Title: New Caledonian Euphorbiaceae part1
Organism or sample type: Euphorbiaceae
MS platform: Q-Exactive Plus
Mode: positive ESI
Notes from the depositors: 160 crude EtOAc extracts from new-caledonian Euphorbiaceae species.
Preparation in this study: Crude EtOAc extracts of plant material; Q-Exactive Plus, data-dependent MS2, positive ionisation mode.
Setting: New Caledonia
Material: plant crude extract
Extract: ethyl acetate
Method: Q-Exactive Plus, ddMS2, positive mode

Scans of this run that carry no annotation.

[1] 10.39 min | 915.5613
big peaks [above 40% of base peak] at m/z 531.2388; 549.2491; 550.2530; 577.2440; 609.2694.
mid-size peaks [10-40%] at m/z 475.2088; 476.2162; 503.2461; 532.2432; 533.2536; 535.2341; 578.2478; 591.2605; 592.2655; 593.2702; 608.2614; 610.2736; 637.2642; 638.2684.
small peaks [below 10%] at m/z 459.2151; 536.2371; 551.2551.

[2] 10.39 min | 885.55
big peaks [above 40% of base peak] at m/z 547.2335.
mid-size peaks [10-40%] at m/z 475.2080; 501.2339; 503.2502; 519.2437; 535.2307; 546.2253; 548.2376; 549.2499; 607.2541; 608.2620.
small peaks [below 10%] at m/z 69.0703; 476.2174; 477.2264; 520.2444; 529.2233; 531.2418; 533.2097; 534.2241; 575.2284; 579.2634; 606.2451.

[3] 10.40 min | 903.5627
big peaks [above 40% of base peak] at m/z 459.2187; 460.2241; 503.2467; 519.2411; 531.2394; 533.2567; 537.2544; 538.2569; 547.2293; 565.2433; 591.2622; 592.2696; 593.2579; 625.2650.
mid-size peaks [10-40%] at m/z 473.2357; 492.2493; 515.2483; 520.2460; 521.2605; 532.2433; 575.2705; 597.2751.

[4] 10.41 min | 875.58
big peaks [above 40% of base peak] at m/z 534.2564; 535.2593; 536.2623; 594.2748; 595.2788; 596.2822.
mid-size peaks [10-40%] at m/z 460.2191; 461.2240; 462.2295; 533.2527; 537.2641; 593.2696.
small peaks [below 10%] at m/z 165.0905; 167.0699; 459.2143; 463.2364; 493.2493; 494.2563; 520.2401; 521.2448; 522.2462; 597.2863.

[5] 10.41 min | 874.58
big peaks [above 40% of base peak] at m/z 534.2562; 535.2595; 594.2755; 595.2797.
mid-size peaks [10-40%] at m/z 460.2202; 461.2243; 533.2529; 536.2624; 593.2709; 596.2823.
small peaks [below 10%] at m/z 459.2161; 462.2314; 463.2373; 493.2531; 520.2407; 521.2447; 592.2657.

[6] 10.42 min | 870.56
big peaks [above 40% of base peak] at m/z 533.2532; 593.2740.
mid-size peaks [10-40%] at m/z 459.2163; 592.2662.
small peaks [below 10%] at m/z 460.2231; 461.2312; 492.2510; 519.2372; 531.2379; 532.2438.

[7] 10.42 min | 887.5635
big peaks [above 40% of base peak] at m/z 531.2374; 549.2476; 550.2515; 608.2604; 609.2672.
mid-size peaks [10-40%] at m/z 475.2086; 476.2134; 477.2260; 503.2467; 515.2432; 521.2475; 532.2426; 533.2620; 535.2317; 536.2363; 547.2323; 548.2370; 559.2325; 577.2437; 591.2573; 592.2667; 607.2510.

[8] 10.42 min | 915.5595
big peaks [above 40% of base peak] at m/z 531.2379; 549.2484; 577.2428; 591.2584; 609.2683.
mid-size peaks [10-40%] at m/z 459.2151; 475.2091; 476.2161; 503.2467; 532.2418; 533.2553; 535.2309; 548.2386; 550.2512; 578.2471; 592.2640; 608.2609; 610.2723; 637.2624.
small peaks [below 10%] at m/z 69.0703; 477.2237; 638.2691.

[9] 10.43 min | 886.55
big peaks [above 40% of base peak] at m/z 547.2325; 548.2367; 549.2482; 608.2603.
mid-size peaks [10-40%] at m/z 475.2087; 476.2140; 477.2258; 503.2500; 519.2444; 531.2383; 533.2468; 535.2307; 536.2391; 550.2532; 559.2354; 575.2264; 579.2478; 591.2599; 593.2369; 607.2533; 609.2671.
small peaks [below 10%] at m/z 534.2218.

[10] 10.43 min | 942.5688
big peaks [above 40% of base peak] at m/z 459.2160; 460.2224; 519.2399; 531.2386; 533.2556; 591.2590; 592.2667; 608.2617.
mid-size peaks [10-40%] at m/z 475.2094; 492.2534; 505.2215; 520.2456; 532.2444; 534.2600; 535.2337; 547.2326; 549.2478; 560.2398; 575.2260; 579.2220; 593.2723; 607.2532.

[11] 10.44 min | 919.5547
big peaks [above 40% of base peak] at m/z 549.2516; 607.2563; 608.2639.
mid-size peaks [10-40%] at m/z 475.2143; 476.2186; 477.2184; 491.2535; 519.2379; 521.2126; 535.2341; 536.2379; 547.2358; 548.2414; 550.2563; 565.2473; 567.2238; 575.2318; 579.2653; 580.2635; 581.2409; 593.2399; 609.2678.

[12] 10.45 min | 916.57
big peaks [above 40% of base peak] at m/z 531.2402; 549.2506; 550.2542; 577.2454; 609.2709.
mid-size peaks [10-40%] at m/z 459.2164; 475.2123; 476.2170; 503.2482; 532.2438; 533.2536; 535.2346; 578.2485; 591.2612; 592.2658; 608.2637; 610.2748; 637.2663; 638.2700.
small peaks [below 10%] at m/z 69.0705; 548.2421; 593.2723.

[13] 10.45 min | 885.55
big peaks [above 40% of base peak] at m/z 547.2352; 549.2512; 608.2637.
mid-size peaks [10-40%] at m/z 475.2094; 519.2449; 535.2335; 546.2269; 548.2401; 575.2296; 607.2561.
small peaks [below 10%] at m/z 69.0706; 477.2300; 501.2339; 503.2445; 520.2529; 529.2258; 530.2305; 531.2440; 533.2232; 534.2236; 579.2515; 593.2396.

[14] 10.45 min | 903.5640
big peaks [above 40% of base peak] at m/z 459.2185; 460.2241; 519.2422; 531.2414; 533.2570; 565.2462; 591.2631; 592.2687; 593.2565.
mid-size peaks [10-40%] at m/z 492.2592; 503.2479; 505.2236; 520.2471; 532.2463; 534.2662; 537.2555; 547.2313; 566.2501; 581.2421; 582.2450; 597.2720; 625.2684.

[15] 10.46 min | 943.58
big peaks [above 40% of base peak] at m/z 459.2192; 460.2248; 519.2420; 520.2462; 531.2408; 532.2462; 533.2569; 534.2617; 591.2636; 592.2692; 593.2725; 608.2644.
mid-size peaks [10-40%] at m/z 461.2298; 475.2125; 492.2569; 535.2350; 547.2359; 548.2371; 549.2515; 579.2230; 607.2557; 609.2686.

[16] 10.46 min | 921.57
big peaks [above 40% of base peak] at m/z 476.2158; 536.2327; 548.2399; 549.2498; 550.2552; 608.2618; 609.2672.
mid-size peaks [10-40%] at m/z 475.2132; 477.2168; 492.2524; 519.2290; 535.2314; 537.2419; 547.2361; 551.2589; 564.2735; 580.2670; 581.2542; 582.2450; 594.2425; 607.2560; 610.2700.

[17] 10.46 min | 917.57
big peaks [above 40% of base peak] at m/z 532.2443; 549.2506; 550.2545; 578.2495; 592.2652; 609.2702; 610.2747.
mid-size peaks [10-40%] at m/z 476.2177; 477.2245; 504.2546; 531.2406; 533.2507; 551.2582; 567.2238; 577.2467; 579.2542; 581.2398; 591.2617; 593.2711; 608.2650; 611.2787; 638.2706.

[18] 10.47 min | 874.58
big peaks [above 40% of base peak] at m/z 534.2590; 535.2621; 594.2784; 595.2826.
mid-size peaks [10-40%] at m/z 460.2227; 461.2271; 533.2554; 536.2654; 593.2739; 596.2853.
small peaks [below 10%] at m/z 459.2185; 462.2334; 463.2397; 492.2526; 493.2549; 520.2422; 521.2468; 592.2690.

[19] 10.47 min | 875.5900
big peaks [above 40% of base peak] at m/z 534.2590; 535.2623; 536.2653; 594.2779; 595.2820; 596.2858.
mid-size peaks [10-40%] at m/z 460.2222; 461.2261; 462.2313; 533.2556; 537.2679; 593.2735; 597.2891.
small peaks [below 10%] at m/z 459.2176; 463.2368; 493.2559; 494.2586; 520.2416; 521.2462; 522.2499.

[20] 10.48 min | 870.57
big peaks [above 40% of base peak] at m/z 533.2546; 593.2755.
mid-size peaks [10-40%] at m/z 459.2175; 592.2678.
small peaks [below 10%] at m/z 460.2242; 461.2326; 492.2522; 519.2386; 531.2394; 532.2454.

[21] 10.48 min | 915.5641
big peaks [above 40% of base peak] at m/z 531.2394; 549.2496; 577.2443; 609.2704.
mid-size peaks [10-40%] at m/z 475.2089; 532.2437; 533.2574; 548.2407; 550.2532; 578.2482; 591.2599; 592.2656; 608.2618; 610.2735; 637.2656.
small peaks [below 10%] at m/z 459.2147; 476.2170; 477.2259; 503.2463; 535.2333; 559.2324; 638.2670.

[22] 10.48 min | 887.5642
big peaks [above 40% of base peak] at m/z 549.2490; 550.2530; 608.2615; 609.2673.
mid-size peaks [10-40%] at m/z 475.2106; 476.2148; 477.2254; 503.2535; 519.2458; 531.2389; 532.2444; 533.2619; 535.2332; 536.2382; 547.2333; 548.2385; 559.2328; 577.2441; 591.2598; 592.2662; 593.2377; 607.2552.

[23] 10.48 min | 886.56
big peaks [above 40% of base peak] at m/z 535.2330; 547.2339; 548.2386; 549.2495; 608.2620.
mid-size peaks [10-40%] at m/z 475.2106; 476.2155; 477.2277; 503.2452; 519.2447; 531.2397; 533.2508; 534.2227; 536.2394; 550.2548; 575.2277; 579.2343; 591.2604; 593.2368; 607.2540; 609.2675.
small peaks [below 10%] at m/z 520.2502.

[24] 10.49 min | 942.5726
big peaks [above 40% of base peak] at m/z 459.2180; 460.2242; 519.2415; 531.2394; 533.2563; 591.2607; 592.2678; 608.2624.
mid-size peaks [10-40%] at m/z 475.2098; 492.2527; 505.2232; 520.2443; 532.2456; 534.2612; 535.2338; 547.2333; 549.2491; 560.2430; 579.2218; 593.2716; 607.2552; 609.2671.

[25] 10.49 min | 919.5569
big peaks [above 40% of base peak] at m/z 535.2297; 547.2332; 549.2500; 607.2548; 608.2622.
mid-size peaks [10-40%] at m/z 475.2135; 476.2151; 477.2182; 491.2473; 518.2276; 531.2388; 536.2362; 548.2409; 550.2537; 563.2688; 565.2462; 567.2234; 575.2284; 579.2601; 581.2389; 593.2429; 609.2666.

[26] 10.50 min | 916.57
big peaks [above 40% of base peak] at m/z 531.2391; 549.2494; 550.2529; 577.2444; 609.2693.
mid-size peaks [10-40%] at m/z 475.2102; 476.2172; 503.2476; 532.2426; 533.2538; 535.2326; 578.2478; 591.2602; 592.2644; 608.2625; 610.2733; 637.2650; 638.2687.
small peaks [below 10%] at m/z 69.0705; 459.2154; 548.2399; 593.2716.

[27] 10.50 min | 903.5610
big peaks [above 40% of base peak] at m/z 459.2175; 460.2231; 519.2402; 520.2442; 531.2393; 532.2433; 533.2556; 534.2589; 565.2437; 591.2614; 592.2673; 593.2679; 597.2708; 625.2647.
mid-size peaks [10-40%] at m/z 461.2307; 492.2575; 537.2507; 547.2332; 566.2456; 582.2453; 598.2756; 626.2697.

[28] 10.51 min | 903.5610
big peaks [above 40% of base peak] at m/z 459.2185; 519.2413; 531.2397; 533.2562; 565.2436; 591.2607; 592.2681; 593.2456; 597.2717; 625.2634.
mid-size peaks [10-40%] at m/z 267.1485; 460.2240; 492.2494; 505.2245; 520.2452; 532.2456; 534.2635; 537.2523; 547.2321; 580.2433; 581.2429; 582.2474.

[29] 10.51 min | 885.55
big peaks [above 40% of base peak] at m/z 547.2336; 549.2498; 608.2618.
mid-size peaks [10-40%] at m/z 475.2076; 519.2445; 535.2324; 546.2262; 548.2382; 575.2286; 607.2537.
small peaks [below 10%] at m/z 69.0704; 476.2164; 477.2290; 501.2336; 503.2434; 529.2234; 531.2417; 533.2214; 534.2218; 579.2599; 593.2381; 606.2451.

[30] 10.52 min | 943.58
big peaks [above 40% of base peak] at m/z 459.2173; 460.2231; 519.2417; 520.2465; 531.2397; 532.2435; 533.2556; 534.2598; 579.2211; 592.2674; 593.2717; 608.2621.
mid-size peaks [10-40%] at m/z 461.2304; 475.2100; 492.2539; 505.2198; 535.2327; 547.2344; 549.2491; 580.2256; 591.2598; 609.2659.

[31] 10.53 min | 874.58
big peaks [above 40% of base peak] at m/z 534.2574; 535.2605; 594.2767; 595.2808.
mid-size peaks [10-40%] at m/z 460.2210; 461.2259; 533.2541; 536.2635; 593.2721; 596.2839.
small peaks [below 10%] at m/z 459.2161; 462.2317; 463.2403; 492.2508; 493.2541; 520.2408; 521.2454; 592.2666.

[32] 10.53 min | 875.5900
big peaks [above 40% of base peak] at m/z 534.2575; 535.2609; 536.2636; 594.2761; 595.2798; 596.2838.
mid-size peaks [10-40%] at m/z 460.2207; 461.2253; 462.2298; 533.2542; 537.2670; 593.2720.
small peaks [below 10%] at m/z 463.2362; 493.2545; 494.2564; 520.2393; 521.2441; 522.2479; 597.2868.

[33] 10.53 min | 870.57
big peaks [above 40% of base peak] at m/z 533.2546; 593.2754.
mid-size peaks [10-40%] at m/z 459.2173; 592.2676.
small peaks [below 10%] at m/z 460.2238; 461.2317; 492.2518; 519.2388; 531.2391; 532.2457.

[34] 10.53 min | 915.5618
big peaks [above 40% of base peak] at m/z 531.2391; 549.2495; 577.2441; 609.2698.
mid-size peaks [10-40%] at m/z 475.2105; 532.2431; 533.2556; 535.2331; 548.2407; 550.2529; 578.2470; 591.2596; 592.2649; 608.2618; 610.2741; 637.2651.
small peaks [below 10%] at m/z 69.0704; 459.2163; 476.2186; 477.2258; 503.2489; 559.2301.

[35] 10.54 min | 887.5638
big peaks [above 40% of base peak] at m/z 535.2326; 549.2486; 550.2537; 608.2612; 609.2673.
mid-size peaks [10-40%] at m/z 475.2109; 476.2150; 477.2253; 503.2403; 531.2388; 532.2451; 533.2604; 536.2383; 547.2335; 548.2384; 559.2349; 577.2437; 591.2598; 592.2665; 593.2428; 607.2532; 610.2724.

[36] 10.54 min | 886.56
big peaks [above 40% of base peak] at m/z 535.2327; 547.2336; 548.2380; 549.2495; 608.2617.
mid-size peaks [10-40%] at m/z 475.2094; 476.2146; 477.2274; 503.2442; 519.2444; 531.2401; 533.2501; 534.2216; 536.2374; 550.2545; 575.2261; 579.2373; 591.2613; 593.2361; 607.2537; 609.2673.
small peaks [below 10%] at m/z 69.0704.

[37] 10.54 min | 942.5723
big peaks [above 40% of base peak] at m/z 459.2174; 519.2406; 531.2385; 533.2560; 591.2628; 592.2679; 608.2623.
mid-size peaks [10-40%] at m/z 460.2247; 475.2115; 492.2540; 505.2218; 520.2447; 532.2448; 534.2625; 535.2316; 547.2319; 549.2493; 560.2402; 577.2451; 579.2231; 593.2717; 607.2537.

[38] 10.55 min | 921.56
big peaks [above 40% of base peak] at m/z 536.2357; 548.2380; 549.2483; 550.2540; 608.2595; 609.2651; 610.2687.
mid-size peaks [10-40%] at m/z 475.2109; 476.2137; 477.2229; 519.2382; 520.2451; 535.2305; 537.2426; 547.2349; 551.2574; 566.2469; 580.2690; 581.2429; 582.2421; 594.2413; 607.2560.

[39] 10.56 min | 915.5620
big peaks [above 40% of base peak] at m/z 549.2493; 550.2527; 577.2439; 609.2693.
mid-size peaks [10-40%] at m/z 475.2102; 476.2165; 503.2458; 531.2393; 532.2418; 533.2548; 535.2305; 548.2404; 578.2476; 579.2593; 591.2595; 592.2643; 608.2621; 610.2741; 637.2638; 638.2682.
small peaks [below 10%] at m/z 536.2377; 565.2412.

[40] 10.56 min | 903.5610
big peaks [above 40% of base peak] at m/z 459.2180; 460.2228; 519.2406; 520.2446; 531.2392; 532.2439; 533.2554; 534.2604; 537.2513; 565.2421; 592.2671; 593.2695; 625.2651.
mid-size peaks [10-40%] at m/z 461.2302; 492.2481; 538.2554; 547.2322; 566.2468; 582.2435; 591.2613; 597.2712; 626.2691.

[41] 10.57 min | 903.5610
big peaks [above 40% of base peak] at m/z 459.2178; 460.2240; 519.2405; 531.2401; 533.2556; 537.2524; 565.2440; 591.2613; 592.2682; 593.2488; 625.2656.
mid-size peaks [10-40%] at m/z 492.2496; 503.2480; 505.2230; 520.2454; 532.2453; 534.2630; 547.2350; 566.2502; 581.2382; 582.2440; 597.2714.

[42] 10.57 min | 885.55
big peaks [above 40% of base peak] at m/z 547.2334; 549.2498; 607.2531; 608.2617.
mid-size peaks [10-40%] at m/z 475.2073; 501.2319; 519.2423; 535.2323; 546.2252; 548.2385; 575.2282.
small peaks [below 10%] at m/z 69.0705; 476.2155; 477.2282; 503.2434; 529.2233; 531.2410; 533.2214; 534.2211; 579.2499; 593.2391; 606.2473.

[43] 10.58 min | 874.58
big peaks [above 40% of base peak] at m/z 534.2584; 535.2614; 593.2731; 594.2778; 595.2819.
mid-size peaks [10-40%] at m/z 460.2217; 461.2265; 533.2551; 536.2645; 596.2844.
small peaks [below 10%] at m/z 459.2184; 462.2334; 463.2357; 492.2521; 493.2537; 494.2579; 520.2430; 521.2463; 592.2676.

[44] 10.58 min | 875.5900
big peaks [above 40% of base peak] at m/z 534.2582; 535.2614; 536.2642; 594.2770; 595.2810; 596.2848.
mid-size peaks [10-40%] at m/z 460.2213; 461.2258; 462.2315; 533.2547; 537.2679; 593.2719; 597.2886.
small peaks [below 10%] at m/z 69.0707; 165.0910; 459.2174; 463.2379; 493.2538; 494.2589; 520.2405; 521.2454; 522.2494.

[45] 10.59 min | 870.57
big peaks [above 40% of base peak] at m/z 533.2553; 593.2762.
mid-size peaks [10-40%] at m/z 459.2180; 592.2684.
small peaks [below 10%] at m/z 460.2247; 461.2336; 492.2529; 519.2392; 531.2398; 532.2463; 577.2448.

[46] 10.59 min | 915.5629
big peaks [above 40% of base peak] at m/z 549.2503; 577.2450; 609.2711.
mid-size peaks [10-40%] at m/z 475.2111; 476.2191; 531.2395; 532.2438; 535.2328; 548.2419; 550.2534; 578.2483; 591.2610; 608.2629; 610.2753; 637.2650.
small peaks [below 10%] at m/z 69.0706; 459.2163; 503.2514; 533.2592; 592.2655; 607.2559; 638.2698.

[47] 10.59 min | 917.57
big peaks [above 40% of base peak] at m/z 503.2461; 549.2499; 550.2535; 565.2455; 578.2485; 579.2596; 609.2701; 610.2754.
mid-size peaks [10-40%] at m/z 504.2505; 521.2567; 531.2398; 532.2433; 533.2522; 551.2587; 552.2759; 566.2464; 577.2457; 580.2654; 592.2653; 608.2643; 638.2695; 639.2757.

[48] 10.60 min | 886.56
big peaks [above 40% of base peak] at m/z 531.2404; 547.2343; 548.2385; 549.2507; 608.2625; 609.2689.
mid-size peaks [10-40%] at m/z 475.2102; 476.2165; 477.2267; 503.2406; 519.2440; 520.2488; 521.2500; 533.2496; 535.2327; 536.2404; 550.2551; 559.2370; 575.2288; 591.2601; 593.2379; 607.2547.

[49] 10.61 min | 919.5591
big peaks [above 40% of base peak] at m/z 475.2118; 491.2456; 503.2484; 518.2319; 535.2363; 547.2347; 549.2502; 563.2681; 607.2551; 608.2636.
mid-size peaks [10-40%] at m/z 64.0623; 420.2306; 476.2120; 504.2537; 521.2205; 531.2398; 548.2411; 565.2431; 566.2476; 580.2665; 581.2418; 609.2665.

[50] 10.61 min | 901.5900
big peaks [above 40% of base peak] at m/z 531.2405; 563.2684; 607.2554; 608.2619; 623.2869.
mid-size peaks [10-40%] at m/z 475.2150; 485.2318; 503.2506; 515.2457; 519.2426; 532.2426; 535.2336; 547.2332; 548.2424; 549.2487; 559.2342; 564.2715; 591.2612; 595.2552; 609.2681; 624.2902.
small peaks [below 10%] at m/z 823.5129.

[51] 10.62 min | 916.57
big peaks [above 40% of base peak] at m/z 549.2507; 550.2536; 577.2452; 609.2705.
mid-size peaks [10-40%] at m/z 475.2110; 476.2154; 503.2463; 521.2591; 531.2393; 532.2437; 533.2565; 535.2262; 548.2418; 565.2456; 578.2492; 579.2596; 591.2610; 592.2668; 608.2631; 610.2740; 637.2659; 638.2692.

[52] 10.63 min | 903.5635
big peaks [above 40% of base peak] at m/z 460.2254; 492.2536; 519.2396.
mid-size peaks [10-40%] at m/z 459.2175; 461.2310; 493.2577; 505.2202; 520.2459; 531.2401; 532.2430; 533.2548; 537.2510; 547.2580; 564.2726; 565.2441; 591.2612; 592.2670; 593.2767; 608.2593; 609.2655; 635.2861; 825.5319.

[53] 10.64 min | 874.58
big peaks [above 40% of base peak] at m/z 534.2579; 535.2610; 594.2772; 595.2816.
mid-size peaks [10-40%] at m/z 460.2214; 461.2269; 533.2543; 536.2639; 593.2727; 596.2841.
small peaks [below 10%] at m/z 165.0907; 459.2178; 462.2333; 463.2404; 493.2538; 494.2574; 520.2436; 521.2468; 562.2484; 567.2874; 579.2483; 592.2688.

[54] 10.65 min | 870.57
big peaks [above 40% of base peak] at m/z 533.2547; 593.2756.
mid-size peaks [10-40%] at m/z 459.2173; 592.2678.
small peaks [below 10%] at m/z 460.2244; 492.2519; 519.2385; 531.2394; 532.2455; 591.2596.

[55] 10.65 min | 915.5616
big peaks [above 40% of base peak] at m/z 549.2501; 577.2446; 609.2697.
mid-size peaks [10-40%] at m/z 475.2095; 476.2173; 503.2466; 531.2375; 535.2298; 548.2429; 550.2534; 578.2443; 579.2604; 591.2605; 592.2686; 608.2603; 610.2729; 637.2615; 659.3589.
small peaks [below 10%] at m/z 69.0704; 459.2161; 532.2402; 559.2340.

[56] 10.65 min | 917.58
big peaks [above 40% of base peak] at m/z 503.2442; 565.2444; 579.2598.
mid-size peaks [10-40%] at m/z 465.2281; 480.2523; 504.2479; 521.2546; 531.2418; 547.2328; 548.2371; 549.2500; 550.2528; 552.2743; 566.2470; 578.2476; 580.2648; 606.2474; 607.2556; 609.2676; 610.2744; 639.2789.
small peaks [below 10%] at m/z 551.2614.

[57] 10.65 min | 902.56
big peaks [above 40% of base peak] at m/z 460.2253; 492.2524; 519.2386.
mid-size peaks [10-40%] at m/z 459.2171; 461.2322; 473.2344; 505.2203; 520.2464; 531.2396; 533.2557; 547.2773; 563.2681; 575.2682; 591.2599; 593.2770; 606.2843; 607.2550; 608.2609; 635.2863; 825.5306.
small peaks [below 10%] at m/z 515.2445; 703.3501.

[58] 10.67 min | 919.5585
big peaks [above 40% of base peak] at m/z 531.2386; 559.2338; 591.2596.
mid-size peaks [10-40%] at m/z 476.2637; 485.2336; 503.2447; 504.2497; 513.2277; 515.2441; 532.2418; 560.2386; 565.2452; 566.2461; 580.2635; 592.2629; 608.2608; 659.2854.
small peaks [below 10%] at m/z 475.2091; 477.2593; 549.2474; 579.2615; 607.2555.

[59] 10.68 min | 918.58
big peaks [above 40% of base peak] at m/z 503.2445; 504.2494; 531.2395; 559.2337; 565.2444; 579.2605; 591.2603.
mid-size peaks [10-40%] at m/z 465.2292; 475.2057; 476.2644; 480.2513; 485.2341; 515.2451; 521.2564; 547.2325; 548.2382; 552.2742; 566.2476; 580.2644; 607.2529; 608.2592; 659.2856.

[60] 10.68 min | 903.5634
big peaks [above 40% of base peak] at m/z 460.2250; 492.2519; 519.2384.
mid-size peaks [10-40%] at m/z 459.2164; 461.2303; 473.2339; 493.2550; 505.2207; 520.2441; 533.2545; 547.2722; 593.2756; 606.2828; 635.2863.
small peaks [below 10%] at m/z 506.2235; 515.2431; 521.2519; 548.2766; 575.2654; 636.2888; 703.3495; 825.5302.
